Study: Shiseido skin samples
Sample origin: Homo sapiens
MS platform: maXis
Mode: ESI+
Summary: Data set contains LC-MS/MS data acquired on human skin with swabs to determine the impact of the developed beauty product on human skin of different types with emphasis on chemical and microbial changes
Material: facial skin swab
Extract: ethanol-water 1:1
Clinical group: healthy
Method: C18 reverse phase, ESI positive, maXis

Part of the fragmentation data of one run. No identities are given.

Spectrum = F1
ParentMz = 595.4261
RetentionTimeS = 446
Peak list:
  109.103, 13
  255.229, 100
  256.234, 17
  311.293, 14
  314.277, 16
  321.134, 15
  326.210, 26
  395.232, 14
  398.850, 19
  429.271, 16
  454.318, 15
  541.336, 16
  591.395, 13
  595.427, 15

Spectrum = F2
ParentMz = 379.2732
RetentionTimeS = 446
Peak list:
  149.131, 44
  173.022, 47
  179.036, 50
  185.003, 61
  191.033, 59
  207.036, 51
  239.061, 88
  276.780, 57
  307.123, 78
  326.795, 59
  337.171, 70
  338.168, 65
  341.884, 76
  355.202, 100

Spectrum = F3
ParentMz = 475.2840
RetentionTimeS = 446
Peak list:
  155.178, 15
  233.034, 16
  251.049, 67
  255.115, 17
  303.233, 17
  307.110, 67
  363.175, 100
  364.170, 25
  364.203, 18
  419.233, 95
  420.234, 17
  451.057, 17
  460.713, 13
  473.343, 22

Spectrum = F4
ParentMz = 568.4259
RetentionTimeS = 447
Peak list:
  103.076, 3
  133.083, 2
  147.101, 3
  255.231, 100
  256.235, 17
  257.238, 2
  299.266, 1
  551.419, 2

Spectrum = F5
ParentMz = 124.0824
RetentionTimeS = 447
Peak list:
  105.981, 10
  124.086, 100

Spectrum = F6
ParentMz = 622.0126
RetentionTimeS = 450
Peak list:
  211.966, 22
  269.937, 18
  287.946, 28
  289.942, 17
  290.928, 34
  291.193, 15
  328.205, 17
  394.972, 17
  414.964, 18
  416.240, 18
  419.843, 17
  475.996, 31
  619.401, 22
  620.390, 100

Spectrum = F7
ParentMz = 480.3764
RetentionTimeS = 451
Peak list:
  147.099, 2
  155.110, 2
  212.210, 3
  250.153, 2
  255.230, 100
  256.234, 17
  279.196, 2
  291.832, 3
  312.834, 2
  322.772, 2
  325.202, 3
  461.360, 2
  478.318, 3
  478.428, 2

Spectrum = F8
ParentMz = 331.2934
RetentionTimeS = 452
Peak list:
  147.084, 66
  163.118, 46
  200.929, 42
  240.905, 17
  252.839, 86
  283.896, 61
  295.201, 54
  314.294, 46
  329.218, 100
  329.278, 80

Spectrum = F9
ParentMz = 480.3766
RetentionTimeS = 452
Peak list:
  230.025, 2
  253.046, 1
  253.162, 2
  255.231, 100
  256.234, 12
  266.020, 2
  270.825, 2
  279.180, 2
  309.290, 3
  419.131, 2
  463.376, 2
  464.284, 1

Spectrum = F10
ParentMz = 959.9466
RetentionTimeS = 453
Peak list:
  382.975, 60
  454.186, 56
  530.879, 83
  581.946, 71
  701.263, 59
  702.108, 58
  763.813, 55
  782.906, 100
  803.584, 50
  846.487, 81
  890.984, 53
  930.228, 87
  957.089, 62
  957.994, 92

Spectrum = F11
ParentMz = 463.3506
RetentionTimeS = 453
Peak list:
  167.070, 8
  207.114, 14
  255.231, 100
  256.237, 15
  257.237, 11
  257.989, 8
  283.178, 11
  285.235, 5
  290.062, 6
  370.230, 9
  399.320, 6
  421.137, 9
  446.147, 7
  461.317, 11

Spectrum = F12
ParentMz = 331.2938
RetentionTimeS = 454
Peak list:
  111.118, 70
  171.800, 16
  197.056, 75
  230.115, 56
  313.876, 52
  314.292, 100
  329.188, 56
  329.289, 44

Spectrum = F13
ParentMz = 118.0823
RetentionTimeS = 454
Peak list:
  100.026, 100

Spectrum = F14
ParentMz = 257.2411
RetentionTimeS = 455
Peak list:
  89.060, 52
  100.987, 57
  103.074, 100
  109.100, 50
  139.109, 91
  163.134, 75
  195.168, 63

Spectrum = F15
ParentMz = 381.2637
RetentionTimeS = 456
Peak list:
  94.000, 24
  153.086, 100
  313.205, 87
  319.220, 20
  379.273, 85

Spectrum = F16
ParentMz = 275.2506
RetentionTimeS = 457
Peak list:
  85.100, 5
  87.044, 3
  89.059, 8
  121.085, 4
  131.105, 3
  153.132, 4
  173.151, 3
  176.071, 4
  215.195, 3
  239.236, 3
  257.246, 100
  257.296, 5
  257.869, 3
  258.247, 12

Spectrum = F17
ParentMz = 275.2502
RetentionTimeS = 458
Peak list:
  97.097, 7
  121.102, 5
  141.160, 6
  143.102, 3
  149.118, 6
  187.164, 7
  239.197, 2
  257.247, 100
  258.259, 17
  273.231, 4

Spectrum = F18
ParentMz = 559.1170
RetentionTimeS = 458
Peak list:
  113.132, 60
  114.082, 47
  117.095, 59
  184.886, 58
  223.061, 66
  225.255, 73
  301.205, 73
  303.213, 50
  373.096, 98
  516.076, 56
  551.275, 54
  556.344, 62
  556.395, 100
  557.393, 52

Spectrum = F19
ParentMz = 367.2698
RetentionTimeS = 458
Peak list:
  209.105, 29
  263.157, 17
  268.972, 19
  313.208, 18
  331.237, 6
  349.288, 18
  352.302, 6
  365.194, 11
  365.268, 4
  367.273, 100

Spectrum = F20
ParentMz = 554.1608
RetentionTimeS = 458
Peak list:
  117.963, 42
  121.117, 33
  226.039, 33
  237.133, 34
  301.054, 53
  311.289, 38
  332.223, 38
  333.703, 43
  371.071, 46
  371.109, 72
  372.100, 100
  412.124, 35
  536.994, 48
  538.484, 39

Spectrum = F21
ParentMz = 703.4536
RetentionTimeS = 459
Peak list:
  133.086, 20
  149.097, 14
  175.128, 16
  293.009, 19
  323.219, 13
  360.800, 25
  419.318, 15
  473.112, 14
  503.361, 17
  587.027, 18
  606.235, 17
  609.743, 16
  700.494, 20
  701.491, 100

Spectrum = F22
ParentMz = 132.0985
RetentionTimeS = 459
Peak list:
  81.076, 4
  86.097, 27
  87.099, 23
  111.020, 27
  115.964, 30
  126.968, 19
  132.102, 100

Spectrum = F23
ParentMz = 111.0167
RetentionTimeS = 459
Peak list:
  88.022, 82
  100.009, 95
  100.032, 100
  101.007, 70

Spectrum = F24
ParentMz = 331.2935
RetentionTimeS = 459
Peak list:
  83.082, 100
  95.090, 80
  131.087, 76
  149.071, 74
  240.242, 64
  257.108, 64
  271.239, 41
  306.888, 88
  312.284, 49
  313.200, 24
  313.285, 47
  327.094, 57
  329.196, 74

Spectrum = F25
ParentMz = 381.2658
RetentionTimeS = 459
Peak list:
  119.082, 69
  155.016, 71
  157.097, 60
  183.095, 58
  184.884, 59
  189.006, 77
  217.046, 95
  231.059, 68
  247.058, 53
  296.212, 67
  297.242, 60
  339.189, 54
  357.196, 100
  360.179, 50

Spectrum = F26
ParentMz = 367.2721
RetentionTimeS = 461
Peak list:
  101.059, 100
  157.963, 66
  251.093, 74
  283.198, 66
  305.959, 36
  320.263, 46
  321.726, 61
  324.992, 17
  351.110, 60

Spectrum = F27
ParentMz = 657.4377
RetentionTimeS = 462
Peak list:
  123.081, 94
  265.168, 77
  278.037, 83
  285.298, 100
  334.321, 98
  370.921, 92
  371.228, 86
  376.895, 75
  393.298, 80
  560.298, 80
  589.362, 85
  621.950, 74
  638.924, 81
  654.514, 78

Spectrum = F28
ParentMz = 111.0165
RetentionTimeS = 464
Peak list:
  99.511, 100
  109.516, 48

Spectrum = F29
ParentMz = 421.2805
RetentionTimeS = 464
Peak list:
  172.989, 33
  185.008, 39
  227.915, 15
  231.074, 31
  243.845, 23
  328.243, 28
  342.162, 30
  343.199, 31
  357.175, 12
  359.186, 31
  377.201, 29
  383.227, 36
  419.232, 21
  421.286, 100

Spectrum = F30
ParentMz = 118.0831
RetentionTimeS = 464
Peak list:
  117.958, 17
  118.086, 100
  118.107, 19

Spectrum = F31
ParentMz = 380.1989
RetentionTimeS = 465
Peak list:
  124.992, 24
  170.992, 21
  171.997, 20
  174.946, 22
  174.987, 20
  180.060, 20
  187.016, 26
  191.013, 21
  203.014, 19
  273.122, 20
  284.129, 20
  339.181, 37
  357.193, 100
  359.189, 55

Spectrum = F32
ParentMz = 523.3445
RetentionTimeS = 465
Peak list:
  125.019, 30
  145.101, 44
  162.907, 30
  184.883, 38
  225.070, 27
  324.875, 44
  361.177, 41
  438.181, 24
  442.062, 40
  460.193, 33
  507.512, 41
  520.297, 37
  521.343, 100
  521.393, 24

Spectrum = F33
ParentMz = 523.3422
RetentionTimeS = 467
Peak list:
  190.909, 51
  237.210, 41
  247.929, 47
  276.825, 42
  294.958, 80
  324.951, 60
  331.308, 62
  443.296, 55
  453.935, 82
  489.348, 48
  507.372, 68
  507.457, 59
  520.373, 45
  521.411, 100

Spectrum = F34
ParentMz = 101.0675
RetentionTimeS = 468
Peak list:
  100.507, 21
  101.071, 100
  101.113, 25

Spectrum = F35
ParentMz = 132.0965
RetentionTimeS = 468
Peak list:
  86.099, 53
  100.014, 46
  109.016, 8
  111.021, 100

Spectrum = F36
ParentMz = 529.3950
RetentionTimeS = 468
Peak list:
  90.060, 69
  201.065, 84
  273.800, 20
  284.909, 41
  323.032, 20
  360.926, 68
  364.111, 62
  411.240, 26
  436.254, 49
  469.130, 100
  509.119, 16
  524.263, 64
  527.453, 55

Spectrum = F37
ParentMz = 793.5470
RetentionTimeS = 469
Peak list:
  309.279, 48
  322.172, 66
  340.867, 74
  341.106, 100
  365.201, 62
  384.881, 54
  518.255, 73
  521.366, 52
  521.406, 77
  525.938, 59
  619.346, 47
  791.120, 61
  791.550, 75
  791.602, 51

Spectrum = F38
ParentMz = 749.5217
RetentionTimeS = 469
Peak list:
  102.078, 43
  157.120, 41
  233.171, 57
  243.122, 33
  275.151, 39
  436.474, 35
  463.253, 32
  548.119, 54
  606.349, 39
  626.939, 37
  673.643, 35
  684.669, 37
  746.504, 90
  747.531, 100

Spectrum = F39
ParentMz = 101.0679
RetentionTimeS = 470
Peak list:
  100.507, 29
  101.070, 100

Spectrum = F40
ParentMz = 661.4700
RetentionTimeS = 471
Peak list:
  157.117, 40
  197.152, 40
  229.121, 28
  291.233, 38
  342.201, 28
  411.290, 41
  422.831, 53
  460.778, 39
  509.264, 37
  520.445, 40
  561.370, 20
  654.280, 23
  658.520, 47
  659.469, 100

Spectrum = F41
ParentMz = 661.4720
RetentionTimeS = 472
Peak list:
  136.058, 89
  282.184, 80
  285.273, 84
  320.941, 63
  348.819, 60
  448.391, 59
  479.339, 76
  505.652, 73
  545.381, 61
  598.780, 59
  631.434, 93
  658.453, 100
  659.432, 54
  659.467, 61

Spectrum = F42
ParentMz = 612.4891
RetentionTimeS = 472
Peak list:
  177.108, 33
  321.203, 47
  329.200, 88
  371.230, 51
  372.232, 23
  458.744, 33
  505.687, 33
  556.732, 25
  595.477, 95
  596.490, 23
  609.420, 52
  610.794, 17
  612.495, 100

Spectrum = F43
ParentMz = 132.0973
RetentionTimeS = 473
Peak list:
  100.953, 65
  101.005, 22
  102.026, 20
  112.015, 62
  115.963, 55
  115.977, 58
  116.971, 61
  120.026, 50
  132.100, 100

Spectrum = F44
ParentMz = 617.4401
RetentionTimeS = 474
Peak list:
  130.996, 40
  273.173, 35
  329.203, 40
  344.810, 29
  362.849, 38
  377.081, 25
  381.201, 26
  469.338, 31
  503.327, 36
  539.972, 31
  603.359, 23
  614.424, 60
  615.445, 100
  615.774, 26

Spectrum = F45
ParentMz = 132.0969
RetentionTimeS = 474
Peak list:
  86.094, 33
  117.959, 12
  119.946, 13
  126.979, 10
  132.100, 100

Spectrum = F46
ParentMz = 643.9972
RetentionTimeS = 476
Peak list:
  156.998, 44
  209.903, 37
  220.954, 54
  341.326, 38
  391.305, 43
  517.333, 48
  526.975, 42
  602.378, 100
  614.675, 46
  620.808, 54
  623.499, 48
  641.397, 51
  641.731, 37
  642.075, 52

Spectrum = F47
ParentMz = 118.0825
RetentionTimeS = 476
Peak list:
  84.960, 100

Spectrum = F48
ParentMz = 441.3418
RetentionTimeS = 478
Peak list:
  217.867, 16
  268.720, 16
  284.808, 48
  372.214, 16
  387.272, 53
  403.831, 58
  439.338, 100

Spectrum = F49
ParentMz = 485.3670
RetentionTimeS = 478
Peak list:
  215.793, 6
  284.808, 21
  303.071, 8
  339.286, 27
  372.079, 20
  385.225, 17
  408.169, 6
  420.806, 16
  429.283, 18
  457.161, 31
  483.380, 100

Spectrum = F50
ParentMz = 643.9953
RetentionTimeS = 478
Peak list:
  106.950, 29
  162.988, 37
  164.936, 40
  231.175, 38
  284.261, 68
  363.251, 100
  407.320, 33
  467.701, 33
  480.324, 42
  482.749, 44
  566.061, 31
  587.797, 31
  640.499, 58
  642.010, 29

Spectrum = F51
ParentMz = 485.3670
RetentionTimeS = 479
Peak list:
  226.896, 87
  284.164, 29
  284.832, 84
  311.296, 73
  324.219, 16
  327.877, 57
  403.310, 69
  426.876, 70
  442.225, 94
  461.070, 48
  483.033, 100

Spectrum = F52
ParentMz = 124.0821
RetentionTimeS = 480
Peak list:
  123.090, 15
  124.035, 7
  124.085, 100
  124.151, 4

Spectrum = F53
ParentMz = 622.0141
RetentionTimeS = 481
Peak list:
  90.974, 25
  99.057, 30
  211.905, 25
  266.924, 37
  274.939, 30
  307.962, 27
  309.961, 27
  334.927, 28
  349.957, 48
  393.969, 31
  405.816, 27
  477.992, 28
  527.709, 29
  540.006, 100

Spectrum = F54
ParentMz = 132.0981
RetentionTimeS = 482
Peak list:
  86.096, 46
  86.272, 6
  91.510, 19
  99.513, 29
  132.099, 100

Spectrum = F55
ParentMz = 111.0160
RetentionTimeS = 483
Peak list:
  79.018, 100
  97.011, 79
  100.006, 81
  106.003, 14

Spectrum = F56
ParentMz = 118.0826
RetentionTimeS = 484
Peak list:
  98.960, 14
  118.085, 100

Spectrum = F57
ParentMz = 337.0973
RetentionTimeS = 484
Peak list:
  120.996, 6
  150.101, 19
  192.969, 24
  261.185, 23
  279.012, 6
  315.844, 11
  317.208, 21
  319.279, 16
  337.100, 100

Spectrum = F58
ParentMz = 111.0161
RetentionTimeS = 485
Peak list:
  88.001, 57
  91.066, 11
  98.011, 24
  100.009, 100
  106.016, 39
  109.014, 38

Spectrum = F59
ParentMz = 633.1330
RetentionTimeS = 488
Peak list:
  163.907, 83
  311.297, 58
  341.026, 61
  393.111, 79
  395.344, 79
  462.968, 78
  470.373, 61
  565.689, 70
  571.388, 90
  575.627, 61
  613.490, 69
  630.369, 71
  631.405, 84
  631.451, 100

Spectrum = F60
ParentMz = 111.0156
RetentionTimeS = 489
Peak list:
  81.530, 7
  88.501, 22
  90.505, 13
  99.512, 100
  100.508, 24
  100.831, 10
  106.643, 7
  108.515, 93
  109.514, 71

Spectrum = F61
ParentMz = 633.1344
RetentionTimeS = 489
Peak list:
  168.106, 66
  176.082, 44
  224.063, 58
  225.060, 43
  261.153, 47
  267.275, 51
  271.001, 52
  281.049, 40
  284.832, 34
  286.017, 60
  373.096, 100
  393.294, 39
  486.568, 36
  627.123, 36

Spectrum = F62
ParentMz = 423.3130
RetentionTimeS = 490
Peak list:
  95.083, 79
  114.968, 73
  213.042, 83
  241.071, 100
  242.845, 75
  354.036, 48
  360.230, 65
  368.805, 52
  377.248, 49
  377.375, 47
  399.242, 44
  400.236, 50
  402.234, 45
  421.378, 40

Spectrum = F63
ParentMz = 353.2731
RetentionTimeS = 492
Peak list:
  93.066, 63
  216.071, 62
  285.190, 12
  293.248, 44
  331.303, 100
  342.374, 8

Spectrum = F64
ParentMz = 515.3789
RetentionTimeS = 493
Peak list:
  127.170, 5
  197.153, 5
  357.042, 6
  371.279, 100
  371.377, 4
  372.283, 33
  372.316, 8
  373.286, 8
  373.326, 5
  422.794, 4
  482.890, 5
  497.375, 12
  497.452, 5
  498.377, 5

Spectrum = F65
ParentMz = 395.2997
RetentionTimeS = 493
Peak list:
  208.817, 94
  243.139, 85
  341.022, 100
  341.384, 30
  359.078, 61
  359.874, 54
  369.855, 93
  393.298, 90

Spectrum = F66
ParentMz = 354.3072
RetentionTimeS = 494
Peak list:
  79.008, 30
  115.962, 21
  226.954, 34
  240.919, 26
  313.289, 23
  316.340, 5
  330.684, 19
  331.301, 100
  332.302, 60

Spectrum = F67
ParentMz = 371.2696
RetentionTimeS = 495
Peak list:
  263.114, 32
  273.853, 21
  284.816, 38
  287.798, 8
  303.080, 32
  320.287, 26
  328.846, 23
  355.970, 31
  364.919, 27
  369.428, 39
  371.275, 100

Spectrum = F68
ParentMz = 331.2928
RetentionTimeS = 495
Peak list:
  89.043, 78
  95.013, 69
  131.088, 59
  166.997, 28
  191.174, 16
  227.079, 40
  284.839, 72
  285.947, 44
  290.893, 71
  313.288, 100
  329.349, 62

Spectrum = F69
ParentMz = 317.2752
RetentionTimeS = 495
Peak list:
  109.099, 59
  111.078, 31
  150.941, 31
  161.128, 72
  163.147, 85
  165.088, 43
  167.142, 42
  189.162, 55
  201.077, 43
  217.194, 33
  257.226, 36
  259.236, 31
  281.864, 38
  299.273, 100

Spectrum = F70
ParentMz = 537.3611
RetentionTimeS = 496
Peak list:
  123.086, 80
  198.990, 77
  200.921, 23
  282.771, 33
  299.320, 73
  311.137, 90
  371.179, 84
  374.142, 73
  494.988, 86
  495.026, 52
  517.231, 100
  517.437, 77
  535.105, 79
  535.530, 48

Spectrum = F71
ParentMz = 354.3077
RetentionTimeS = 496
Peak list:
  147.083, 19
  190.902, 14
  273.217, 17
  302.808, 11
  313.290, 28
  331.299, 100
  331.345, 5
  332.308, 24
  334.778, 4
  349.319, 9

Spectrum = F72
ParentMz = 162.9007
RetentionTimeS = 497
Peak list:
  115.962, 100
  147.087, 60

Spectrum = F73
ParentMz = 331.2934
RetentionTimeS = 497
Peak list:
  134.986, 60
  200.840, 11
  217.081, 42
  275.241, 30
  295.280, 40
  302.815, 61
  309.926, 54
  313.290, 100
  314.295, 28

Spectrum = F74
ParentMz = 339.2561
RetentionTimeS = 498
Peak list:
  101.058, 75
  184.890, 72
  230.967, 47
  258.863, 82
  298.128, 100
  337.109, 52

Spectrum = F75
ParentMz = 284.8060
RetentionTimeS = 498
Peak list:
  197.048, 33
  202.851, 30
  216.925, 25
  227.100, 48
  228.890, 43
  243.160, 27
  247.941, 31
  255.047, 28
  259.906, 24
  261.897, 100
  265.884, 43
  267.238, 22
  279.902, 25
  283.142, 54

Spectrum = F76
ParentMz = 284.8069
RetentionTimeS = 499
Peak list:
  143.104, 73
  202.854, 91
  222.904, 98
  226.255, 100
  238.017, 80
  239.895, 91
  268.258, 29
  280.907, 59
  284.808, 72

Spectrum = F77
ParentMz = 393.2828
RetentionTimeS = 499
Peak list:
  114.136, 28
  149.020, 100
  150.023, 19
  223.877, 18
  281.178, 29
  340.870, 19
  349.194, 18
  391.214, 19

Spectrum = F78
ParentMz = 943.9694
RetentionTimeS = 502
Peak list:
  207.138, 43
  227.201, 100
  413.252, 28
  414.252, 43
  437.266, 40
  475.351, 36
  547.382, 46
  554.703, 32
  652.306, 41
  661.304, 32
  718.572, 34
  774.797, 40
  876.256, 27
  941.634, 36

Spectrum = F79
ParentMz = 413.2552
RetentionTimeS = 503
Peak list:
  162.900, 51
  286.926, 53
  301.141, 100
  302.149, 64
  368.264, 86
  370.766, 70
  404.087, 9

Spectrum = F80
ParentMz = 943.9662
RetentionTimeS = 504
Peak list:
  180.878, 96
  303.813, 53
  326.114, 82
  337.898, 72
  350.017, 81
  417.204, 49
  605.416, 100
  672.423, 49
  709.620, 55
  727.471, 50
  767.513, 52
  772.483, 69
  777.572, 49
  927.776, 57

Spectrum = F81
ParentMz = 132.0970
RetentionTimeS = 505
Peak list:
  86.095, 75
  111.017, 77
  116.968, 100
  117.956, 42
  132.098, 99

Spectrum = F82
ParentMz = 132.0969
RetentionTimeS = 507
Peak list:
  86.096, 100
  99.945, 37
  111.862, 21
  115.965, 75
  126.967, 35

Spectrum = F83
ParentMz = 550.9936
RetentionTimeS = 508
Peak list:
  117.106, 83
  227.053, 56
  253.267, 67
  284.029, 46
  294.946, 80
  299.351, 48
  314.269, 89
  324.845, 44
  386.444, 90
  484.754, 98
  527.995, 100
  538.008, 46
  548.424, 53
  549.236, 80

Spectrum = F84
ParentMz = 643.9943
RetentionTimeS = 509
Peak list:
  113.073, 60
  171.016, 100
  310.093, 36
  326.256, 45
  356.841, 30
  391.305, 22
  392.833, 22
  443.781, 58
  507.880, 25
  524.738, 63
  596.811, 38
  629.415, 40
  640.574, 38
  641.525, 26

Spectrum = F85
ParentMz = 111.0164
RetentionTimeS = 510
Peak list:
  88.020, 34
  97.955, 72
  100.015, 100
  106.013, 73

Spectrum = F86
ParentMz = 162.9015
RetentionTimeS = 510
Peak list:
  132.964, 100

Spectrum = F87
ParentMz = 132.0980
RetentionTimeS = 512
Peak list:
  86.094, 100
  108.914, 10
  115.969, 24
  116.969, 21
  132.101, 68

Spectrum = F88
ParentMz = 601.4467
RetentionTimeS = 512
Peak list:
  134.015, 62
  167.074, 65
  197.008, 75
  199.173, 93
  374.948, 57
  387.005, 54
  422.788, 45
  435.333, 66
  486.956, 100
  489.320, 67
  536.749, 33
  552.681, 92
  583.955, 44
  595.494, 29

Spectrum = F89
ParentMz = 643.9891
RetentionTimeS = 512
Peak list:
  153.998, 59
  171.022, 100
  204.059, 55
  247.121, 80
  282.827, 43
  324.806, 71
  410.307, 48
  499.252, 43
  506.749, 48
  515.378, 60
  599.506, 57
  602.950, 55
  641.310, 75
  641.521, 51

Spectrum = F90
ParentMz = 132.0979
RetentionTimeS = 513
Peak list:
  86.094, 100
  90.875, 17
  113.056, 67

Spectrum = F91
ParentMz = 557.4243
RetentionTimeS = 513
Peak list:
  198.954, 76
  201.119, 100
  219.165, 52
  229.200, 78
  256.279, 56
  286.006, 57
  362.785, 85
  411.135, 20
  478.573, 16
  537.419, 27
  554.436, 62
  555.273, 84
  555.428, 61
